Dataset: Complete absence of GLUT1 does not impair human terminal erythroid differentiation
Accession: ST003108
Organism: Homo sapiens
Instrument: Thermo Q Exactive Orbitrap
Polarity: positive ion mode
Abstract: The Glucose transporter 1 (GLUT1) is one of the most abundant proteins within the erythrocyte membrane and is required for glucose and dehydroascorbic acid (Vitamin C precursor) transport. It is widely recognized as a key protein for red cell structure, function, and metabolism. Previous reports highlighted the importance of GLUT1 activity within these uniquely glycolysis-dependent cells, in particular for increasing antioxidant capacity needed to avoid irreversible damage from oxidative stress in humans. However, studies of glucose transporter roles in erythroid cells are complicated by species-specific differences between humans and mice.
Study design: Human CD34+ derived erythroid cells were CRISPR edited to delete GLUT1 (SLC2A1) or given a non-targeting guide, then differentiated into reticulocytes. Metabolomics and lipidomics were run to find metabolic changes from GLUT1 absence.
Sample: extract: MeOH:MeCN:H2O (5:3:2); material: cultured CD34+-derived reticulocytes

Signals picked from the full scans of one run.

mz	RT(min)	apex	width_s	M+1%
103.0870	3.68	1.1e4	13	-
74.0483	3.68	1.0e4	14	-
73.0768	3.68	9.1e3	3	-
196.1555	3.68	9.1e3	11	-
855.2062	3.68	8.3e3	4	-
838.5570	3.68	7.4e3	5	-
101.1078	3.69	1.9e4	5	-
90.0920	3.69	1.9e4	36	-
76.0401	3.69	1.9e4	15	-
145.1011	3.69	9.2e3	3	-
413.3230	3.69	7.7e3	35	-
267.1563	3.70	7.5e3	5	-
815.5378	3.71	8.0e3	14	-
80.9486	3.72	2.5e5	12	-
467.1014	3.72	2.4e5	3	39
118.1229	3.72	1.1e5	5	-
184.0579	3.72	1.1e5	32	-
330.2031	3.72	1.0e5	3	19
82.9456	3.72	9.3e4	12	-
289.1766	3.72	6.9e4	3	16
445.1192	3.72	5.1e4	4	36
115.1233	3.72	4.4e4	12	-
190.9017	3.72	3.6e4	5	-
204.0977	3.72	3.0e4	12	-
258.1459	3.72	2.9e4	10	-
962.6697	3.72	2.9e4	2	-
206.8937	3.72	2.9e4	3	-
141.0657	3.72	2.5e4	6	-
148.9352	3.72	2.3e4	3	-
180.1018	3.72	2.3e4	50	-
135.0028	3.72	2.1e4	7	-
112.1124	3.72	2.1e4	73	-
483.0753	3.72	1.7e4	3	-
213.0868	3.72	1.6e4	28	-
125.0842	3.72	1.5e4	10	-
146.1538	3.72	1.5e4	3	-
318.1668	3.72	1.3e4	6	-
176.0918	3.72	1.3e4	98	-
182.1174	3.72	1.2e4	2	-
872.5377	3.72	1.0e4	6	-
216.9225	3.73	2.5e5	3	-
113.0713	3.73	2.4e5	23	6
69.0456	3.73	2.3e5	34	-
128.1434	3.73	1.9e5	2	-
955.5678	3.73	1.6e5	2	63
353.2190	3.73	1.5e5	2	21
171.1854	3.73	1.1e5	3	9
934.6384	3.73	1.1e5	3	65
184.8887	3.73	1.1e5	2	-
130.1591	3.73	1.0e5	4	-
462.1458	3.73	9.5e4	3	36
103.9560	3.73	8.8e4	5	-
88.1127	3.73	8.1e4	3	-
218.9195	3.73	7.9e4	3	-
162.9068	3.73	7.9e4	3	-
131.9617	3.73	7.0e4	3	-
116.1436	3.73	6.3e4	3	-
150.1277	3.73	5.4e4	58	-
207.1238	3.73	5.3e4	4	-
362.9256	3.73	5.2e4	2	-
248.1634	3.73	4.7e4	3	-
194.1174	3.73	4.7e4	3	-
125.0711	3.73	4.5e4	23	-
107.9672	3.73	4.3e4	3	-
116.1072	3.73	4.1e4	3	-
430.9131	3.73	4.1e4	2	-
252.8759	3.73	4.0e4	2	-
105.9542	3.73	4.0e4	3	-
88.0763	3.73	3.9e4	6	-
122.0966	3.73	3.8e4	37	-
213.1416	3.73	3.8e4	53	-
178.1224	3.73	3.5e4	3	-
232.8963	3.73	3.2e4	2	-
352.8969	3.73	3.2e4	2	-
139.1229	3.73	2.9e4	3	-
133.9599	3.73	2.9e4	3	-
294.9384	3.73	2.7e4	2	-
167.1542	3.73	2.5e4	2	-
96.9223	3.73	2.5e4	4	-
123.0918	3.73	2.4e4	23	-
242.8472	3.73	2.3e4	2	-
420.8842	3.73	2.2e4	2	-
86.0971	3.73	2.2e4	10	-
141.1385	3.73	2.2e4	2	-
274.2737	3.73	2.1e4	2	-
243.9413	3.73	2.0e4	2	-
174.9378	3.73	2.0e4	2	-
104.1074	3.73	1.9e4	5	-
143.1542	3.73	1.8e4	2	-
182.1902	3.73	1.8e4	2	-
141.1022	3.73	1.8e4	32	-
194.1538	3.73	1.8e4	58	-
136.1120	3.73	1.8e4	52	-
208.8907	3.73	1.7e4	3	-
84.0815	3.73	1.5e4	14	-
155.1541	3.73	1.5e4	27	-
132.0032	3.73	1.5e4	2	-
172.0941	3.73	1.4e4	3	-
132.1019	3.73	1.4e4	2	-
129.1023	3.73	1.3e4	7	-
108.0811	3.73	1.2e4	4	-
176.1432	3.73	1.1e4	5	-
204.1233	3.73	1.1e4	5	-
874.5507	3.73	1.0e4	3	-
276.1565	3.73	9.0e3	2	-
312.1925	3.73	1.5e5	2	-
189.1132	3.73	1.4e5	2	-
206.1398	3.73	1.0e5	3	-
166.0974	3.73	7.4e4	6	-
832.5814	3.73	7.1e4	8	59
242.9251	3.73	7.0e4	2	-
148.0868	3.73	6.1e4	6	-
288.1926	3.73	5.9e4	2	-
271.1661	3.73	5.8e4	2	-
792.5504	3.73	4.1e4	16	64
850.5530	3.73	3.6e4	3	55
201.2323	3.73	3.3e4	2	-
702.2121	3.73	3.0e4	2	-
796.5216	3.73	2.8e4	2	-
798.5375	3.73	2.8e4	3	-
295.1661	3.73	2.6e4	2	-
106.9509	3.73	2.6e4	2	-
848.5353	3.73	2.5e4	4	55
125.0822	3.73	2.4e4	5	-
835.6645	3.73	2.0e4	5	-
248.1505	3.73	1.9e4	1	-
254.1396	3.73	1.9e4	2	-
156.6002	3.73	1.4e4	2	-
802.5658	3.73	1.3e4	22	-
824.5462	3.73	1.0e4	5	-
728.5190	3.73	1.0e4	7	-
140.0681	3.74	2.4e5	2	-
725.5557	3.74	7.9e4	3	44
249.9148	3.74	5.1e4	2	-
224.1278	3.74	3.2e4	2	-
277.9097	3.74	2.5e4	2	-
697.5242	3.74	2.2e4	2	-
810.5992	3.75	2.3e5	4	45
115.5739	3.75	1.8e5	5	-
407.7473	3.75	1.2e5	1	-
332.9164	3.76	2.5e5	2	-
334.9110	3.76	2.4e5	2	-
74.0330	3.76	2.4e5	2	-
202.9959	3.76	2.4e5	3	-
786.5988	3.76	2.1e5	4	50
182.0221	3.76	1.8e5	4	-
169.0457	3.76	1.7e5	2	-
103.0508	3.76	1.3e5	2	-
180.0065	3.76	1.2e5	4	-
337.1666	3.76	1.2e5	3	-
114.9803	3.76	1.2e5	4	-
83.0381	3.76	1.1e5	4	-
295.8810	3.76	1.0e5	2	-
281.8609	3.76	9.5e4	2	-
128.0194	3.76	9.5e4	4	-
132.0321	3.76	8.8e4	2	-
762.5901	3.76	8.6e4	3	-
506.3600	3.76	7.7e4	2	-
813.6824	3.76	6.8e4	4	-
162.9935	3.77	2.5e5	2	-
228.0072	3.77	2.1e5	3	-
184.0732	3.77	1.9e5	5	-
779.5170	3.77	1.5e5	2	-
324.8829	3.77	1.5e5	3	-
128.9576	3.77	1.5e5	2	-
130.9605	3.77	1.5e5	3	-
101.0105	3.77	1.4e5	4	-
121.9673	3.77	1.4e5	2	-
779.3339	3.77	1.3e5	2	-
102.9547	3.77	1.3e5	4	-
147.9519	3.77	1.3e5	4	-
190.9781	3.77	1.2e5	5	-
133.0331	3.77	1.1e5	4	-
788.6103	3.77	1.1e5	2	-
114.9565	3.77	1.1e5	8	-
99.9696	3.77	1.0e5	5	-
114.5185	3.77	9.5e4	3	-
171.9836	3.77	9.1e4	4	-
168.9865	3.77	8.9e4	3	-
273.9163	3.77	8.9e4	1	-
380.2089	3.77	8.7e4	2	-
255.9386	3.77	8.7e4	4	-
283.8565	3.77	8.3e4	1	-
114.5586	3.77	8.3e4	2	-
102.5328	3.77	8.1e4	3	-
326.8790	3.77	7.0e4	2	-
97.9540	3.77	6.4e4	3	-
274.9023	3.77	6.3e4	3	-
133.5300	3.77	2.5e5	3	-
82.0230	3.77	2.3e5	5	-
217.9792	3.77	2.3e5	5	-
208.0150	3.77	2.2e5	3	-
239.1057	3.77	2.0e5	3	-
118.0283	3.77	1.8e5	3	-
857.4680	3.77	1.6e5	5	-
157.9938	3.77	1.6e5	6	-
74.0343	3.77	1.6e5	6	-
92.0039	3.77	1.3e5	4	-
322.8873	3.77	1.3e5	2	-
166.9986	3.77	1.3e5	4	-
714.6421	3.77	1.2e5	2	-
178.0061	3.77	1.2e5	5	-
83.5177	3.77	1.2e5	6	-
164.0667	3.77	1.0e5	4	-
187.9806	3.77	1.0e5	5	-
184.0016	3.77	1.0e5	6	-
104.0307	3.77	9.9e4	5	-
204.0201	3.77	9.9e4	3	-
142.9804	3.77	9.0e4	4	-
204.9915	3.77	8.5e4	3	-
386.7481	3.77	8.5e4	3	-
70.4946	3.77	8.4e4	4	-
127.9754	3.77	7.8e4	3	-
435.3056	3.77	7.1e4	2	-
74.5314	3.78	2.5e5	3	-
164.9935	3.78	2.0e5	3	-
84.9952	3.78	1.9e5	4	-
101.0121	3.78	1.8e5	6	-
84.9604	3.78	1.8e5	6	-
161.9695	3.78	1.6e5	5	-
144.9567	3.78	1.6e5	5	-
401.7607	3.78	1.3e5	4	66
82.0145	3.78	1.2e5	7	-
198.0170	3.78	1.1e5	3	-
93.0057	3.78	1.0e5	5	-
144.9885	3.78	7.3e4	4	-
343.2852	3.78	2.5e5	4	53
141.9515	3.78	2.0e5	6	-
714.5579	3.78	1.8e5	2	85
137.9227	3.78	1.7e5	5	-
779.4273	3.78	1.3e5	3	-
779.7909	3.78	1.2e5	3	-
857.5698	3.78	1.2e5	4	-
267.6466	3.78	1.1e5	3	-
248.8624	3.78	9.4e4	6	-
857.1658	3.78	9.1e4	3	-
108.5233	3.78	8.7e4	6	-
113.9407	3.78	8.5e4	2	-
286.8915	3.78	6.7e4	4	-
150.9957	3.79	2.5e5	20	-
317.6595	3.79	2.2e5	2	-
160.9834	3.79	1.8e5	8	-
407.7563	3.79	1.7e5	4	-
151.9797	3.79	1.4e5	5	-
318.6570	3.79	1.1e5	1	-
518.3211	3.79	1.0e5	2	-
157.9884	3.79	2.2e5	5	-
150.9880	3.79	1.9e5	7	-
83.5366	3.79	1.1e5	5	-
797.1048	3.79	1.0e5	4	-
418.7473	3.79	7.5e4	5	-
135.9255	3.80	2.5e5	7	-
380.2556	3.80	2.5e5	10	25
406.7472	3.80	2.0e5	4	-
116.9622	3.80	1.9e5	18	-
119.9572	3.80	1.7e5	21	-
135.9274	3.80	1.5e5	5	-
166.9542	3.80	1.2e5	17	-
102.5089	3.80	1.1e5	8	-
498.3444	3.80	1.1e5	1	-
184.0579	3.80	1.0e5	4	-
120.9689	3.80	9.4e4	15	-
71.9910	3.80	8.9e4	6	-
224.9879	3.80	8.5e4	11	-
74.9384	3.80	8.0e4	21	-
97.9918	3.80	6.5e4	7	-
175.9539	3.80	1.0e5	6	-
275.6329	3.80	1.0e5	3	-
219.9758	3.80	8.5e4	6	-
289.6407	3.80	8.2e4	3	-
408.2570	3.80	8.2e4	4	-
190.9666	3.81	2.5e5	9	-
322.8824	3.81	1.1e5	4	-
175.9600	3.81	9.8e4	4	-
312.8539	3.81	6.7e4	4	-
288.6404	3.82	2.1e5	4	-
522.3547	3.82	2.0e5	4	40
116.9677	3.82	9.4e4	20	-
131.0215	3.82	8.9e4	8	-
192.9638	3.82	7.4e4	9	-
281.8564	3.82	6.9e4	3	-
180.0216	3.82	6.8e4	4	-
144.0654	3.82	6.0e4	7	-
203.0215	3.82	1.2e5	5	-
171.9592	3.82	1.1e5	9	-
286.9056	3.83	1.7e5	6	-
116.0709	3.83	1.6e5	12	-
69.4957	3.83	1.6e5	3	-
125.9566	3.83	4.2e4	3	-
160.9490	3.84	1.8e5	4	-
153.9823	3.84	1.6e5	6	-
256.9155	3.84	1.3e5	7	-
245.8793	3.84	1.0e5	6	-
162.9444	3.84	9.0e4	3	-
243.0020	3.84	7.3e4	2	-
285.9098	3.84	7.1e4	3	-
241.0014	3.84	6.6e4	3	-
92.0375	3.84	5.3e4	4	-
158.9486	3.84	2.5e5	7	-
153.9590	3.84	1.8e5	9	-
779.3353	3.84	7.8e4	3	-
266.9376	3.84	4.8e4	3	-
78.5004	3.85	9.9e4	4	-
249.9128	3.85	1.2e5	7	-
857.3684	3.85	1.0e5	6	-
354.8399	3.85	6.9e4	3	-
225.9113	3.85	5.9e4	4	-
69.0456	3.85	4.7e4	2	-
254.9149	3.86	2.0e5	5	-
117.0281	3.86	1.6e5	5	-
213.8886	3.86	1.5e5	7	-
272.8808	3.86	7.7e4	4	-
69.4947	3.87	1.0e5	6	-
130.9330	3.87	8.7e4	8	-
123.9675	3.87	5.0e4	3	-
254.8916	3.87	4.3e4	2	-
270.8861	3.88	1.4e5	8	-
779.6988	3.88	2.0e5	1	-
779.7904	3.88	1.8e5	2	-
274.8571	3.88	1.7e5	5	-
77.5010	3.88	8.6e4	4	-
659.9004	3.88	7.7e4	4	-
134.9276	3.88	6.6e4	2	-
73.0656	3.88	5.3e4	5	-
377.7849	3.88	4.5e4	2	-
387.8135	3.89	7.0e4	8	-
127.9755	3.89	5.5e4	5	-
410.7586	3.89	5.5e4	2	-
221.9937	3.89	4.4e4	4	-
420.7870	3.90	1.1e5	9	-
659.9782	3.90	1.1e5	5	-
83.5365	3.90	5.9e4	2	-
779.6087	3.90	1.9e5	8	-
89.0034	3.90	1.3e5	5	-
74.0343	3.91	7.2e4	2	-
147.9703	3.91	2.1e5	5	-
119.0255	3.91	1.3e5	7	-
714.9750	3.91	9.1e4	2	-
332.9107	3.91	7.7e4	7	-
97.9329	3.91	7.3e4	9	-
83.4989	3.91	5.9e4	3	-
303.8832	3.92	2.5e5	9	-
224.0115	3.92	2.5e5	5	-
308.8573	3.92	2.5e5	6	-
330.9149	3.92	2.2e5	7	-
234.9562	3.92	2.1e5	20	-
78.4995	3.92	1.8e5	3	-
145.9732	3.92	1.6e5	2	-
301.8864	3.92	1.3e5	4	-
105.5202	3.92	1.2e5	8	-
714.5580	3.92	1.1e5	7	-
90.9039	3.92	1.1e5	13	-
151.9863	3.92	9.1e4	11	-
337.8509	3.92	8.3e4	3	-
273.8913	3.92	8.3e4	5	-
108.5249	3.92	8.1e4	11	-
102.0134	3.92	8.0e4	8	-
81.9996	3.92	7.7e4	13	-
196.9932	3.92	6.8e4	5	-
263.8891	3.92	6.7e4	7	-
100.0761	3.92	6.0e4	4	-
69.0707	3.92	5.7e4	6	-
215.9792	3.92	2.4e5	5	-
115.9680	3.92	2.1e5	12	-
354.7681	3.92	1.9e5	7	-
299.9123	3.92	1.9e5	5	-
316.8908	3.92	1.9e5	6	-
295.8703	3.92	1.9e5	11	-
173.9563	3.92	1.8e5	11	-
148.4742	3.92	1.8e5	3	-
179.9852	3.92	1.7e5	13	-
304.8912	3.92	1.7e5	2	-
139.9955	3.92	1.7e5	5	-
183.9819	3.92	1.5e5	5	-
129.9585	3.92	1.5e5	6	-
112.9721	3.92	1.4e5	11	-
271.9160	3.92	1.4e5	3	-
310.8544	3.92	1.3e5	6	-
132.9302	3.92	1.3e5	13	-
147.9933	3.92	1.3e5	3	-
285.3992	3.92	1.2e5	3	44
160.9643	3.92	1.2e5	8	-
133.9743	3.92	1.2e5	4	-
180.0216	3.92	1.0e5	5	-
313.9282	3.92	9.9e4	3	-
267.8309	3.92	9.5e4	6	-
294.8625	3.92	9.4e4	10	-
314.8492	3.92	9.2e4	9	-
227.9824	3.92	8.7e4	9	-
264.8860	3.92	8.5e4	5	-
271.8939	3.92	7.5e4	9	-
495.7193	3.92	6.8e4	5	-
199.0752	3.92	6.1e4	7	-
217.8598	3.92	5.9e4	3	-
173.9533	3.92	5.8e4	4	-
135.9921	3.93	1.2e5	6	-
230.8900	3.93	9.3e4	11	-
363.7894	3.93	7.1e4	7	-
168.9985	3.93	6.5e4	8	-
250.8577	3.93	4.0e4	2	-
